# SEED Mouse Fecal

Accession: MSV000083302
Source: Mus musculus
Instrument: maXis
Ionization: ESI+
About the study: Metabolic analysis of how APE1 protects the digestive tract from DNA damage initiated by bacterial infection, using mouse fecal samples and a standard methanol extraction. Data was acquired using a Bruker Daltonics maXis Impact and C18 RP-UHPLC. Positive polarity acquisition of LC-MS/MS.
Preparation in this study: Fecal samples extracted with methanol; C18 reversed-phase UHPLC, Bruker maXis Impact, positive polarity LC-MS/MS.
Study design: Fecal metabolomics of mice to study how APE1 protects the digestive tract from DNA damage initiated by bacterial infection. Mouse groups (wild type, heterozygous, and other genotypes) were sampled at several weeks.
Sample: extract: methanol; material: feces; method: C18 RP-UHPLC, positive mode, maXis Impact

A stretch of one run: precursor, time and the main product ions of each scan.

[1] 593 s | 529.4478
over 50%: 529.4467
15 to 50%: 527.4299
4 to 15%: 123.0386 137.0544 179.0642 181.0800 195.0955 197.0739 209.0724 223.0900 237.1046 255.1145 267.1161 527.3805

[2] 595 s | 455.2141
over 50%: 123.0385 209.0742
15 to 50%: 97.0633 121.0602 137.0546 179.1020 181.0803 183.0581 187.0319 193.0796 237.1028 251.1216 255.1139 267.1124

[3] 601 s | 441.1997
over 50%: 123.0382 181.0788 237.1049
15 to 50%: 137.0541 165.0474 177.0855 179.0617 183.0581 195.0944 197.0741 209.0733 223.0890 255.1144 439.2223

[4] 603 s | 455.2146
over 50%: 123.0382 193.0787 209.0735
15 to 50%: 137.0538 181.0791 183.0596 187.0331 197.0771 207.0959 211.0876 223.0899 235.1255 237.1046 455.2149

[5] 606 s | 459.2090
over 50%: 123.0385 197.0735 255.1133
15 to 50%: 123.0772 137.0545 179.0982 181.0784 183.0567 195.0939 209.0721 237.1033 253.1337 269.1285 457.3259

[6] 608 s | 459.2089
over 50%: 123.0388 137.0538 255.1119
15 to 50%: 179.0629 181.0768 183.0569 193.0790 195.0934 197.0723 237.1055 269.1270 457.2269 457.3155 457.3375

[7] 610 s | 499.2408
over 50%: 123.0388 181.0789
15 to 50%: 137.0542 193.0781 195.0949 197.0733 209.0714 223.0909 235.1221 237.1031 253.0964 255.1132 309.1588 499.2383

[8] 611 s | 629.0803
over 50%: 629.0778
4 to 15%: 123.0380 137.0546 181.0789 195.0949 197.0733 209.0733 237.1038 295.1459 325.1532 329.1504 627.5165
up to 4%: 221.1091 571.4946

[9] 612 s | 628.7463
over 50%: 628.7446
4 to 15%: 123.0393 137.0529 179.0645 181.0782 193.0792 195.0970 197.0737 209.0748 255.1144 329.1487 341.1541
up to 4%: 237.1028 313.1543

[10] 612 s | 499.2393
over 50%: 123.0383
15 to 50%: 137.0534 177.0844 179.0644 181.0799 193.0803 195.0939 197.0735 223.0899 237.1040 255.1125 267.1137 295.1441 497.2613

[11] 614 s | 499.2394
over 50%: 123.0387 181.0791
15 to 50%: 179.1018 193.0785 195.0954 197.0730 223.0875 237.1021 253.0978 253.1348 255.1141 295.1439 497.2208 499.2406

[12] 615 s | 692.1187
over 50%: 692.1166
15 to 50%: 123.0387 329.1496
4 to 15%: 137.0535 181.0798 197.0751 209.0744 211.0888 237.1061 255.1131 341.1495 385.1747 387.1860 689.5576

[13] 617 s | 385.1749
over 50%: 123.0382 255.1140
15 to 50%: 121.0593 123.0777 137.0536 165.0455 179.0649 179.0998 181.0778 183.0583 197.0738 223.0894 237.1028 383.1904

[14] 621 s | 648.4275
over 50%: 648.4259
4 to 15%: 123.0391 181.0798 197.0736 255.1132 329.1509 645.5300
up to 4%: 137.0536 179.1005 211.0889 237.1038 269.1326 271.1115 341.1486

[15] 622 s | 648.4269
over 50%: 648.4262
4 to 15%: 123.0392 181.0804 255.1151 329.1516 645.5238
up to 4%: 137.0551 195.0950 197.0747 209.0736 237.1034 253.0992 341.1503 343.1667

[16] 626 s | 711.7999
over 50%: 711.7980
4 to 15%: 123.0384 137.0546 181.0802 197.0732 209.0728 237.1052 267.1145 313.1562 329.1508
up to 4%: 195.0932 255.1153 353.1461 381.1790

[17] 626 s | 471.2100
over 50%: 123.0390 181.0777 209.0733
15 to 50%: 121.0579 137.0539 165.0475 179.0642 193.0793 195.0963 197.0745 221.1109 223.0880 255.1133 267.1120

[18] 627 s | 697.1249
over 50%: 697.1215
4 to 15%: 123.0387 137.0544 181.0795 195.0948 197.0730 209.0724 211.0903 237.1040
up to 4%: 193.0788 235.1281 267.1135 295.1469 329.1496

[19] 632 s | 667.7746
over 50%: 667.7733
4 to 15%: 123.0385 137.0544 181.0786 193.0790 197.0733 255.1167 329.1508
up to 4%: 209.0755 211.0871 237.1060 311.1412 447.2830 665.3362

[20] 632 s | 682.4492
over 50%: 682.4470
4 to 15%: 123.0400 137.0537 181.0793 193.0788 195.0931 197.0750 209.0747 211.0895 253.0984 255.1152 325.1542 329.1469
up to 4%: 221.1102

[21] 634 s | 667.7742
over 50%: 667.7731
4 to 15%: 123.0381
up to 4%: 137.0548 179.0642 181.0793 197.0736 209.0737 237.1036 255.1141 329.1508 409.2587 447.2816 467.2962 563.3654

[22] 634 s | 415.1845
over 50%: 123.0392 209.0734 255.1137
15 to 50%: 179.0632 181.0790 183.0594 193.0801 197.0727 207.0938 211.0899 223.0898 256.1179 267.1155
4 to 15%: 415.1870

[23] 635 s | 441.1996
over 50%: 123.0384 193.0775 237.1038
15 to 50%: 121.0591 137.0534 181.0801 183.0582 195.0956 197.0737 209.0724 235.1236 251.1199 255.1139 439.2191

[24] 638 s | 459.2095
over 50%: 123.0388
15 to 50%: 137.0540 165.0486 179.0628 181.0793 183.0593 193.0786 195.0935 197.0732 237.1027 255.1128 269.1302 329.1485 457.3351

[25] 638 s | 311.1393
over 50%: 123.0396 181.0793
15 to 50%: 164.0756 165.0479 179.0633 183.0574 193.0785 251.1195 309.1229 311.1378
4 to 15%: 121.0599 137.0526 221.1091 309.1567

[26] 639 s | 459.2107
over 50%: 123.0382 137.0532 181.0787 183.0579 255.1149
15 to 50%: 165.0470 193.0772 197.0729 237.1038 253.0996 253.1357 269.1288 329.1483 457.3164

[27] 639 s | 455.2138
over 50%: 123.0385 209.0728
15 to 50%: 137.0528 179.0639 181.0789 193.0795 195.0955 197.0738 223.0875 237.1048 251.1205 253.0971 255.1135 455.2158

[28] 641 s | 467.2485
over 50%: 123.0381 209.0730 237.1034
15 to 50%: 137.0536 179.0996 181.0788 193.0777 221.1117 223.0883 235.1250 293.1640 295.1440 465.2336 467.2481

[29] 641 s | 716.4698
over 50%: 716.4700
4 to 15%: 123.0385 137.0540 197.0729 209.0733 255.1145 329.1513 713.5912
up to 4%: 193.0805 195.0959 253.0972 341.1499 399.1947 713.3431

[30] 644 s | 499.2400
over 50%: 123.0386 181.0790
15 to 50%: 137.0538 179.0633 183.0581 193.0780 195.0950 197.0731 209.0750 223.0881 235.1245 237.1045 255.1137 295.1430

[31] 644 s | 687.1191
over 50%: 687.1188
4 to 15%: 123.0392 685.4210 685.5558
up to 4%: 137.0538 181.0791 195.0936 197.0732 209.0733 255.1147 267.1132 329.1475 369.1817 496.3162

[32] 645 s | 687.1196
over 50%: 687.1185
4 to 15%: 123.0383 255.1155 329.1498 685.4182 685.5624
up to 4%: 137.0534 181.0787 195.0953 197.0747 209.0742 237.1038 253.0985 385.1727

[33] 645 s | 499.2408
over 50%: 123.0388 181.0787 237.1029 255.1131
15 to 50%: 137.0536 177.0850 179.0635 193.0773 195.0949 209.0726 223.0892 235.1236 251.1163 295.1421

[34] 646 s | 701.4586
over 50%: 701.4599
4 to 15%: 123.0391 137.0535 181.0789 193.0777 195.0946 197.0724 209.0720 237.1046 255.1144 329.1499 698.6004 699.3242 699.5915

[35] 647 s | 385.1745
over 50%: 123.0386 183.0580 255.1147
15 to 50%: 121.0591 179.1008 181.0795 193.0786 195.0942 197.0736 237.1036
4 to 15%: 221.1071 225.0696 253.0949 383.1910

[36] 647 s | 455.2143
over 50%: 123.0391 209.0738
15 to 50%: 121.0572 137.0546 179.0636 179.0994 181.0797 183.0576 193.0793 197.0737 223.0897 251.1171 255.1142 267.1141

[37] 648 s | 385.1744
over 50%: 123.0380 183.0582 255.1143
15 to 50%: 121.0594 137.0546 179.0643 179.0988 181.0781 195.0959 197.0728 237.1049 253.0991 383.1938
4 to 15%: 138.0622

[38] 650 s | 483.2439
over 50%: 123.0384
15 to 50%: 121.0590 137.0542 179.0636 181.0784 193.0781 197.0716 209.0734 221.1087 223.0881 235.1241 237.1051 251.1187 255.1154

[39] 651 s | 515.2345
over 50%: 123.0386 137.0535 181.0789 195.0967 197.0735 237.1025
15 to 50%: 179.0633 183.0570 209.0753 223.0895 251.1182 255.1125 267.1156 513.2513

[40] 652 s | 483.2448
over 50%: 123.0384 181.0780 237.1040
15 to 50%: 137.0555 179.0988 193.0796 195.0945 209.0735 221.1100 223.0885 235.1247 255.1134 295.1457 481.2316

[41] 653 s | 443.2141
over 50%: 123.0380 255.1137
15 to 50%: 179.0626 179.0992 181.0796 183.0591 195.0918 197.0739 209.0736 235.1242 237.1040 251.1183 441.1967 443.2195

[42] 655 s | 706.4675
over 50%: 706.4660
4 to 15%: 123.0387 181.0788 195.0949 197.0741 255.1141 329.1473
up to 4%: 137.0536 183.0590 209.0732 235.1244 387.1919 399.1883 403.1848

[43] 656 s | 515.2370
over 50%: 123.0384 137.0534 181.0780 209.0726 255.1143
15 to 50%: 193.0787 195.0956 197.0732 221.1091 223.0885 237.1038 251.1193 256.2551 513.2540

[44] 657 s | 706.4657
over 50%: 706.4669
4 to 15%: 123.0379 197.0736 329.1495
up to 4%: 181.0777 195.0956 237.1061 255.1146 271.1090 345.1425 387.1887 403.1839 438.2733 467.2972

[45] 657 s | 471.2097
over 50%: 123.0382 209.0731
15 to 50%: 137.0549 165.0470 179.0983 181.0776 193.0775 195.0954 197.0719 223.0896 237.1034 255.1148 267.1144 469.2263

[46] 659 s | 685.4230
over 50%: 685.4201
up to 4%: 123.0385 137.0540 181.0796 195.0944 197.0742 209.0736 237.1045 253.0988 255.1150 329.1488 369.1781 385.1719 683.5759

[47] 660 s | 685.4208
over 50%: 685.4208
up to 4%: 123.0393 137.0538 195.0950 197.0748 209.0734 237.1039 253.1004 255.1132 329.1504 683.5833

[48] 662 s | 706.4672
over 50%: 706.4666
up to 4%: 123.0389 137.0538 181.0782 197.0732 237.1039 255.1144 329.1503 389.2431 403.1863 409.2538 438.2778 467.2988 496.3186

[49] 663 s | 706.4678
over 50%: 706.4669
up to 4%: 123.0390 137.0537 181.0782 197.0744 211.0895 237.1039 255.1134 295.1436 329.1486 380.2382 385.1775 403.1841 409.2548

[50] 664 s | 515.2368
over 50%: 123.0383 255.1146
15 to 50%: 137.0549 179.0633 181.0808 193.0790 195.0945 197.0739 209.0739 235.1260 237.1046 251.1227 267.1155 513.2560

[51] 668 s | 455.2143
over 50%: 123.0384 179.0644 197.0733 209.0728 237.1050
15 to 50%: 137.0533 181.0793 193.0782 195.0946 223.0879 251.1176 255.1128 267.1149 453.1990

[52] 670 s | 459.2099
over 50%: 123.0387
15 to 50%: 121.0604 137.0542 179.0631 181.0787 183.0581 193.0770 195.0938 197.0756 237.1030 253.1364 255.1149 269.1275 457.3408

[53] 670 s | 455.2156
over 50%: 123.0385 137.0542 209.0737
15 to 50%: 165.0472 179.0647 181.0793 183.0567 195.0941 197.0724 207.0927 237.1043 251.0828 255.1142 281.1296

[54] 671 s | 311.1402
over 50%: 181.0786
15 to 50%: 121.0594 123.0389 179.0634 183.0560 237.1027 251.1175 309.1223 311.1393
4 to 15%: 165.0477 195.0957 221.1098 253.1357 309.1583

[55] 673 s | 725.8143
over 50%: 725.8149
4 to 15%: 685.4208
up to 4%: 123.0385 137.0544 181.0780 193.0793 195.0928 197.0740 237.1036 255.1149 329.1489 380.2388 409.2535 686.4286

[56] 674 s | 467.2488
over 50%: 123.0389
15 to 50%: 179.0990 181.0795 193.0790 195.0943 209.0726 221.1084 223.0882 235.1250 237.1054 267.1135 295.1433 335.1758 465.2308

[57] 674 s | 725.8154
over 50%: 725.8148
4 to 15%: 685.4222
up to 4%: 123.0391 137.0531 181.0797 195.0930 197.0732 209.0763 237.1043 329.1493 409.2603 438.2784 621.4114 686.4269

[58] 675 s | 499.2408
over 50%: 123.0389 137.0547 181.0803 195.0945 237.1048 255.1150
15 to 50%: 177.0852 179.0630 183.0591 193.0806 197.0723 209.0728 223.0897 253.0983

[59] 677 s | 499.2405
over 50%: 123.0388 237.1041
15 to 50%: 137.0540 179.0637 181.0794 183.0587 193.0802 195.0944 197.0726 209.0741 251.1200 255.1159 295.1436 499.2413

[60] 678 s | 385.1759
over 50%: 123.0391 183.0586 255.1143
15 to 50%: 121.0612 137.0556 179.0646 181.0798 195.0957 197.0741 237.1032 383.1946
4 to 15%: 165.0494 179.1006 253.1000

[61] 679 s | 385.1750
over 50%: 123.0392 183.0590 255.1155
15 to 50%: 121.0589 137.0550 138.0612 179.0654 181.0795 197.0747 209.0728 223.0903 237.1039 295.1422
4 to 15%: 251.1194

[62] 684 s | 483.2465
over 50%: 123.0399 181.0790 237.1052
15 to 50%: 137.0540 179.0645 193.0785 195.0956 197.0725 209.0736 223.0910 235.1267 293.1670 351.1740 483.2472

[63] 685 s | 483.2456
over 50%: 123.0393 181.0788 209.0734 237.1054
15 to 50%: 137.0546 177.0842 193.0797 195.0960 223.0889 235.1254 255.1126 295.1476 481.2328 483.2492

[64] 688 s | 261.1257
over 50%: 261.1264
4 to 15%: 259.1085

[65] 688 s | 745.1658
over 50%: 745.1642
4 to 15%: 123.0398
up to 4%: 137.0548 181.0798 195.0955 197.0735 237.1036 255.1163 329.1526 369.1808 385.1772 387.1905 409.2567 467.3048

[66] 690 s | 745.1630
over 50%: 745.1638
up to 4%: 123.0395 195.0952 197.0752 237.1069 253.1011 255.1147 329.1508 385.1741 387.1906 409.2560 438.2822 554.3633 743.3432

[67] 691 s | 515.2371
over 50%: 123.0389
15 to 50%: 137.0542 181.0794 183.0600 195.0942 197.0732 209.0741 237.1057 253.1372 255.1156 267.1149 283.2589 295.1479 513.2483

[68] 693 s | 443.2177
over 50%: 123.0402 197.0744
15 to 50%: 137.0538 179.0648 181.0793 183.0581 195.0943 209.0755 223.0903 235.1256 237.1051 255.1161 295.1464 443.2167

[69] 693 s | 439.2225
over 50%: 123.0401 181.0798 193.0793 209.0742 237.1053 251.1214
15 to 50%: 163.0701 177.0845 179.0651 183.0605 195.0946 223.0879 437.2065 439.2223

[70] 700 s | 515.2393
over 50%: 123.0399 181.0802 197.0749
15 to 50%: 137.0553 179.0643 183.0599 195.0951 209.0751 237.1066 255.1180 256.2603 267.1172 295.1456 513.2609

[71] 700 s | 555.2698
over 50%: 123.0398 181.0799 237.1062
15 to 50%: 137.0554 193.0795 209.0744 223.0898 235.1268 251.1216 267.1153 295.1471 311.1408 552.6262 553.2809

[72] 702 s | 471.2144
over 50%: 123.0389 197.0760 209.0751
15 to 50%: 137.0552 179.0652 181.0804 193.0816 195.0959 207.0985 223.0900 237.1055 255.1172 281.1306 469.2343

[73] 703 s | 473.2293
over 50%: 123.0400 181.0803 197.0737 209.0744
15 to 50%: 137.0544 179.0670 193.0807 195.0937 211.0907 223.0910 251.1187 255.1165 267.1152 281.1342

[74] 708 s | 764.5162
over 50%: 764.5145
up to 4%: 123.0404 137.0544 181.0804 197.0753 223.0901 237.1065 255.1183 329.1524 385.1782 387.1968 403.1873 438.2846 496.3218

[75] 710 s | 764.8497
over 50%: 764.8502
4 to 15%: 123.0401
up to 4%: 137.0555 209.0750 211.0903 237.1047 253.1369 255.1164 267.1171 271.1082 329.1555 403.1895 409.2688 438.2828

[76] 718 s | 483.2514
over 50%: 123.0402 181.0820 237.1064
15 to 50%: 121.0617 137.0558 193.0808 195.0967 209.0762 251.1223 253.1051 293.1325 295.1465 481.2372 483.2516

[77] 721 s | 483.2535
over 50%: 123.0407 181.0823 195.0970
15 to 50%: 137.0566 177.0870 193.0817 209.0777 223.0919 235.1278 237.1094 251.1231 255.1183 295.1481 483.2536

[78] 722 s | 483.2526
over 50%: 123.0408 181.0821 209.0754 237.1067
15 to 50%: 137.0554 177.0890 193.0825 195.0992 221.1145 223.0926 235.1281 253.1033 255.1192 295.1475
